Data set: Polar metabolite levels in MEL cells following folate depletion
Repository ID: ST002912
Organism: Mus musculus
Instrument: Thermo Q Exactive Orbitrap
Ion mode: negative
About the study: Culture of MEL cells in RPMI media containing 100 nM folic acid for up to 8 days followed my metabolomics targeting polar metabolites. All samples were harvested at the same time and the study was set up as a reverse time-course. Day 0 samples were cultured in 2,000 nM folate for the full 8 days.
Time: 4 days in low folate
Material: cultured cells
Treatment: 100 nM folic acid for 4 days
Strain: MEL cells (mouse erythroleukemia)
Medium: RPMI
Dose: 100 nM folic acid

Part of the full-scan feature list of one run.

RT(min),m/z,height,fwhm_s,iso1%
8.08,220.065,3.4e4,12,-
8.08,140.072,3.4e4,19,-
8.08,282.253,3.2e4,12,-
8.08,235.027,3.0e4,9,-
8.08,457.176,2.9e4,35,-
8.08,206.047,2.4e4,16,-
8.12,401.059,4.6e5,78,-
8.12,321.047,3.2e5,71,-
8.12,188.940,7.4e4,44,-
8.12,151.002,6.9e4,76,-
8.12,100.041,6.7e4,74,-
8.12,191.031,6.5e4,16,-
8.12,219.035,5.2e4,30,-
8.12,168.082,5.1e4,42,-
8.12,164.038,4.9e4,9,-
8.12,159.067,4.6e4,69,-
8.12,369.009,4.2e4,12,-
8.12,242.177,3.0e4,14,-
8.12,237.009,3.0e4,16,-
8.12,249.150,2.9e4,9,-
8.12,196.075,2.7e4,9,-
8.12,220.937,2.3e4,12,-
8.16,171.078,8.3e4,16,-
8.16,398.059,7.1e4,55,-
8.16,120.973,4.9e4,62,-
8.16,194.940,3.9e4,19,-
8.16,349.032,3.3e4,14,-
8.16,267.234,3.0e4,16,-
8.16,132.030,2.8e4,19,-
8.16,199.062,2.7e4,12,-
8.16,170.083,2.5e4,21,-
8.19,94.993,1.1e5,83,-
8.19,309.035,3.6e4,14,-
8.19,293.035,3.1e4,14,-
8.19,231.013,2.9e4,21,-
8.19,114.952,2.7e4,12,-
8.23,164.039,1.3e5,12,-
8.23,243.063,1.1e5,14,-
8.23,156.943,1.1e5,18,-
8.23,212.018,9.8e4,81,-
8.23,173.082,8.4e4,12,-
8.23,128.983,5.0e4,14,-
8.23,250.987,4.5e4,46,-
8.23,235.122,3.6e4,23,-
8.23,158.083,3.5e4,16,-
8.23,163.062,3.4e4,9,-
8.23,112.024,3.3e4,9,-
8.23,135.045,3.3e4,23,-
8.23,102.028,2.8e4,16,-
8.23,192.040,2.4e4,21,-
8.27,152.981,2.6e5,78,-
8.27,88.004,1.6e5,58,-
8.27,210.034,1.1e5,81,-
8.27,325.042,1.0e5,23,-
8.27,243.028,1.0e5,21,-
8.27,366.041,9.1e4,71,-
8.27,140.966,7.8e4,62,-
8.27,380.048,7.7e4,53,-
8.27,134.046,7.3e4,39,-
8.27,166.023,5.6e4,55,-
8.27,170.053,5.1e4,12,-
8.27,322.051,4.5e4,37,-
8.27,167.058,4.5e4,19,-
8.27,124.041,4.5e4,39,-
8.27,168.955,4.3e4,60,-
8.27,160.026,4.0e4,19,-
8.27,228.205,3.2e4,19,-
8.27,337.332,2.7e4,16,-
8.31,384.052,4.0e5,76,-
8.31,133.015,3.0e5,21,-
8.31,277.105,1.6e5,16,-
8.31,170.994,9.2e4,25,-
8.31,337.042,8.6e4,53,-
8.31,129.025,8.1e4,23,-
8.31,245.115,7.7e4,23,-
8.31,191.029,7.6e4,12,-
8.31,191.011,7.6e4,12,-
8.31,258.922,5.5e4,71,-
8.31,112.936,5.4e4,28,-
8.31,405.030,5.0e4,71,-
8.31,140.036,3.3e4,30,-
8.31,80.012,3.1e4,25,-
8.31,293.014,3.1e4,23,-
8.31,134.961,2.4e4,16,-
8.35,218.031,3.9e5,62,-
8.35,90.972,3.7e5,78,-
8.35,172.002,1.9e5,18,-
8.35,257.042,1.6e5,14,-
8.35,378.099,1.4e5,12,-
8.35,195.051,1.2e5,14,-
8.35,202.073,8.4e4,14,-
8.35,188.546,7.9e4,12,-
8.35,212.990,5.5e4,42,-
8.35,363.022,5.3e4,19,-
8.35,342.078,5.2e4,12,-
8.35,164.981,4.3e4,14,-
8.35,142.015,4.2e4,44,-
8.35,86.025,3.1e4,16,-
8.35,235.171,3.1e4,14,-
8.35,129.059,2.6e4,12,-
8.39,357.069,4.0e5,14,-
8.39,355.053,3.8e5,18,11
8.39,103.004,3.2e5,39,-
8.39,267.026,2.9e5,12,-
8.39,305.046,2.2e5,21,-
8.39,437.072,1.8e5,12,-
8.39,232.984,1.7e5,12,-
8.39,74.994,1.3e5,58,-
8.39,116.983,1.2e5,21,-
8.39,401.014,1.2e5,9,-
8.39,379.017,9.9e4,42,-
8.39,204.999,9.1e4,18,-
8.39,269.015,8.2e4,14,-
8.39,80.965,7.5e4,78,-
8.39,382.036,7.1e4,55,-
8.39,244.999,7.0e4,9,-
8.39,274.021,4.0e4,9,-
8.39,389.053,4.0e4,14,-
8.39,281.151,3.0e4,16,-
8.43,365.054,2.8e5,12,-
8.43,307.049,2.4e5,12,-
8.43,181.072,1.9e5,12,-
8.43,157.012,1.4e5,9,-
8.43,125.900,1.2e5,25,-
8.43,128.983,9.4e4,23,-
8.43,363.039,7.8e4,14,-
8.43,78.959,5.1e4,9,-
8.43,367.053,4.2e4,58,-
8.43,93.035,2.3e4,14,-
8.46,278.057,4.5e5,9,-
8.46,334.047,3.2e5,14,-
8.46,353.054,2.9e5,9,-
8.46,352.070,1.4e5,12,-
8.46,572.083,1.4e5,16,-
8.46,162.024,1.3e5,12,-
8.46,179.057,5.8e4,9,-
8.46,118.023,4.7e4,69,-
8.46,127.898,3.3e4,12,-
8.50,334.059,1.4e5,14,-
8.50,309.047,1.2e5,12,-
8.50,444.083,1.2e5,14,-
8.50,161.027,5.5e4,12,-
8.54,200.021,3.8e5,50,-
8.54,134.895,3.8e5,34,-
8.54,166.976,2.1e5,14,-
8.54,118.952,1.1e5,11,-
8.54,156.968,1.1e5,14,-
8.54,76.959,8.2e4,9,-
8.58,134.865,4.6e5,46,-
8.58,168.837,4.3e5,23,-
8.58,288.032,2.5e5,16,-
8.58,227.012,2.4e5,9,-
8.58,239.004,1.6e5,21,-
8.58,320.093,1.5e5,11,-
8.58,108.938,1.5e5,14,-
8.58,230.004,1.1e5,11,-
8.58,254.051,8.3e4,14,-
8.58,169.834,8.1e4,11,-
8.58,229.108,7.6e4,18,-
8.58,135.895,6.4e4,9,-
8.62,246.058,4.8e5,23,-
8.62,247.005,3.3e5,25,-
8.62,172.830,3.2e5,21,-
8.62,228.982,2.9e5,9,-
8.62,227.110,2.4e5,16,-
8.62,160.842,2.2e5,30,-
8.62,226.908,1.8e5,9,-
8.62,113.992,8.7e4,14,-
8.66,84.009,4.6e5,74,-
8.66,242.008,3.9e5,20,-
8.66,372.972,2.2e5,16,-
8.66,263.089,2.1e5,14,-
8.66,245.027,2.0e5,18,-
8.66,74.962,1.9e5,18,-
8.66,293.998,1.8e5,9,-
8.66,96.973,1.8e5,14,-
8.66,329.924,1.6e5,11,-
8.66,409.045,1.6e5,101,-
8.66,244.005,1.4e5,20,-
8.66,268.802,1.4e5,9,-
8.66,210.991,1.3e5,23,-
8.66,390.038,1.2e5,11,-
8.66,96.996,6.7e4,9,-
8.69,144.870,4.3e5,16,-
8.69,252.942,3.8e5,14,-
8.69,286.913,3.7e5,11,-
8.69,108.902,3.5e5,18,-
8.69,198.955,3.5e5,16,-
8.69,216.994,3.3e5,16,-
8.69,182.988,3.2e5,18,-
8.69,328.062,3.1e5,27,-
8.69,145.009,2.7e5,16,-
8.69,312.909,2.3e5,14,-
8.69,164.840,2.0e5,11,-
8.69,254.939,1.9e5,11,-
8.69,152.884,1.9e5,16,-
8.69,112.923,1.8e5,20,-
8.69,150.887,1.7e5,18,-
8.69,390.983,1.7e5,9,-
8.69,148.864,1.3e5,9,-
8.69,130.999,1.2e5,18,-
8.69,358.127,1.2e5,9,-
8.69,86.033,6.6e4,9,-
8.73,283.031,4.7e5,11,-
8.73,146.867,4.7e5,14,-
8.73,321.004,2.7e5,11,-
8.73,110.899,2.6e5,18,-
8.73,126.904,2.5e5,16,-
8.73,162.843,2.3e5,11,-
8.73,229.013,2.1e5,9,-
8.73,209.935,1.8e5,11,-
8.73,288.910,1.6e5,9,-
8.73,122.025,1.3e5,39,-
8.73,217.017,1.2e5,11,-
8.73,97.002,8.8e4,20,-
8.77,70.946,3.8e5,14,-
8.77,96.922,2.9e5,18,-
8.77,207.015,2.1e5,11,-
8.77,98.974,2.1e5,23,-
8.77,74.940,2.0e5,9,-
8.77,175.014,1.9e5,27,-
8.77,168.013,1.9e5,18,-
8.77,96.967,1.9e5,11,-
8.77,142.051,1.8e5,23,-
8.77,134.046,1.8e5,14,-
8.77,318.011,1.7e5,14,-
8.77,129.056,1.5e5,39,-
8.77,172.026,1.5e5,27,-
8.77,329.154,1.3e5,21,-
8.77,158.083,1.3e5,20,-
8.77,136.892,1.2e5,30,-
8.77,152.989,1.1e5,9,-
8.77,138.020,1.1e5,36,-
8.77,154.999,1.1e5,11,-
8.77,300.040,7.4e4,11,-
8.81,378.099,4.9e5,14,-
8.81,148.034,4.7e5,122,-
8.81,83.014,4.5e5,43,-
8.81,439.150,4.3e5,14,-
8.81,223.997,3.8e5,23,-
8.81,130.958,3.4e5,18,-
8.81,152.996,2.8e5,27,-
8.81,347.076,2.8e5,14,-
8.81,112.012,2.5e5,48,-
8.81,110.926,2.5e5,18,-
8.81,162.840,2.4e5,30,-
8.81,212.003,2.1e5,14,-
8.81,188.021,2.1e5,23,-
8.81,124.988,2.0e5,23,-
8.81,196.986,1.8e5,18,-
8.81,128.901,1.5e5,14,-
8.81,168.025,1.5e5,11,-
8.81,127.015,1.4e5,18,-
8.81,74.025,1.3e5,16,-
8.81,183.007,1.2e5,23,-
8.81,241.060,1.1e5,14,-
8.84,350.032,3.9e5,14,-
8.84,166.028,3.1e5,16,-
8.84,116.036,2.6e5,41,-
8.84,75.009,2.6e5,55,-
8.84,352.029,2.0e5,11,-
8.84,378.086,1.8e5,27,-
8.84,74.962,1.8e5,14,-
8.84,323.080,1.6e5,14,-
8.84,108.938,1.2e5,11,-
8.84,166.015,9.4e4,27,-
8.84,219.071,8.7e4,11,-
8.84,154.015,6.6e4,11,-
8.88,549.176,4.2e5,11,25
8.88,274.982,2.9e5,11,-
8.88,199.806,2.9e5,14,-
8.88,136.864,2.7e5,41,-
8.88,82.954,2.2e5,14,-
8.88,162.071,1.2e5,11,-
8.88,213.017,1.1e5,14,-
8.88,98.949,1.0e5,9,-
8.88,156.031,9.8e4,25,-
8.88,440.153,9.7e4,14,-
8.88,162.041,9.0e4,23,-
8.92,228.966,2.0e5,11,-
8.92,230.020,1.5e5,11,-
8.92,90.028,1.2e5,27,-
8.92,466.134,1.2e5,14,-
8.92,331.073,1.1e5,16,-
8.92,513.200,1.1e5,10,-
8.92,137.036,7.7e4,25,-
8.92,208.047,7.5e4,18,-
8.92,154.999,5.8e4,11,-
8.96,226.049,4.6e5,11,-
8.96,316.118,4.3e5,11,-
8.96,766.115,3.4e5,16,37
8.96,328.118,3.3e5,11,-
8.96,331.556,2.9e5,11,-
8.96,448.124,2.9e5,14,-
8.96,96.978,2.2e5,23,-
8.96,447.140,1.8e5,11,-
8.96,241.073,1.8e5,14,-
8.96,78.959,1.7e5,9,-
8.96,386.124,1.6e5,14,-
8.96,181.028,1.4e5,11,-
8.96,253.218,1.1e5,25,-
8.96,219.005,1.1e5,9,-
8.96,302.102,1.0e5,11,-
8.96,393.536,1.0e5,11,-
8.96,420.178,9.7e4,9,-
8.96,143.072,8.5e4,25,-
8.96,511.103,8.3e4,9,-
8.96,336.328,7.7e4,20,-
8.96,128.973,3.8e4,9,-
9.00,436.160,3.2e5,11,-
9.00,430.113,2.8e5,14,-
9.00,387.155,2.7e5,9,-
9.00,100.004,2.3e5,27,-
9.00,170.044,2.3e5,14,-
9.00,125.001,1.7e5,11,-
9.00,188.010,1.6e5,14,-
9.00,227.202,1.5e5,29,-
9.00,112.041,8.0e4,18,-
9.00,237.003,7.8e4,9,-
9.00,157.087,6.7e4,18,-
9.00,346.128,6.7e4,14,-
9.00,360.071,6.7e4,9,-
9.03,84.009,4.8e5,34,-
9.03,310.115,3.8e5,14,-
9.03,88.004,3.1e5,16,-
9.03,337.042,2.8e5,25,-
9.03,226.988,2.8e5,14,-
9.03,130.088,2.5e5,27,-
9.03,353.091,2.4e5,14,-
9.03,396.097,2.2e5,25,-
9.03,157.124,1.9e5,27,-
9.03,131.048,1.2e5,11,-
9.03,136.041,9.4e4,23,-
9.03,227.110,8.4e4,16,-
9.03,168.016,7.8e4,9,-
9.03,86.033,7.7e4,9,-
9.03,80.965,7.6e4,18,-
9.03,100.041,7.4e4,14,-
9.03,134.047,7.0e4,11,-
9.03,130.100,6.4e4,9,-
9.03,156.067,6.3e4,14,-
9.03,124.988,6.2e4,9,-
9.03,506.083,3.2e4,7,-
9.07,89.044,3.7e5,14,-
9.07,397.081,3.4e5,23,13
9.07,92.048,3.1e5,14,-
9.07,378.074,3.0e5,18,-
9.07,357.069,1.8e5,14,-
9.07,346.562,1.6e5,20,-
9.07,243.028,1.5e5,11,-
9.07,233.031,1.5e5,25,-
9.07,394.081,1.5e5,20,-
9.07,236.005,1.4e5,20,-
9.07,365.055,1.4e5,14,-
9.07,144.031,1.2e5,20,-
9.07,355.053,1.1e5,20,-
9.07,115.040,1.1e5,27,-
9.07,171.067,9.7e4,20,-
9.07,122.968,9.5e4,16,-
9.07,226.905,8.7e4,9,-
9.07,129.092,8.0e4,23,-
9.07,215.115,8.0e4,9,-
9.07,173.046,7.8e4,11,-
9.07,95.014,6.7e4,14,-
9.07,262.057,6.7e4,9,-
9.07,371.085,6.2e4,11,-
9.07,144.067,4.8e4,9,-
9.11,347.027,4.6e5,20,-
9.11,166.055,4.3e5,25,-
9.11,694.134,3.6e5,20,31
9.11,321.047,2.7e5,23,-
9.11,380.048,2.0e5,11,-
9.11,152.981,1.5e5,16,-
9.11,398.059,1.3e5,11,-
9.11,292.032,1.2e5,20,-
9.11,149.034,9.8e4,20,-
9.11,248.024,9.3e4,14,-
9.11,396.085,9.3e4,18,-
9.11,129.025,9.0e4,14,-
9.11,130.999,8.1e4,20,-
9.11,226.884,7.4e4,11,-
9.11,351.022,6.7e4,14,-
9.11,213.002,6.4e4,11,-
9.11,168.082,5.6e4,14,-
9.11,118.023,5.5e4,14,-
9.11,335.044,4.9e4,9,-
9.11,137.941,4.1e4,11,-
9.11,162.013,4.0e4,9,-
9.15,143.035,4.6e5,25,-
9.15,218.031,3.7e5,20,-
9.15,374.115,3.5e5,16,-
9.15,318.078,3.5e5,23,-
9.15,172.958,3.3e5,23,-
9.15,127.999,2.7e5,96,-
9.15,408.061,2.1e5,20,-
9.15,141.017,2.0e5,18,-
9.15,116.072,1.3e5,25,-
9.15,390.983,1.3e5,9,-
9.15,102.056,1.3e5,25,-
9.15,390.037,1.3e5,14,-
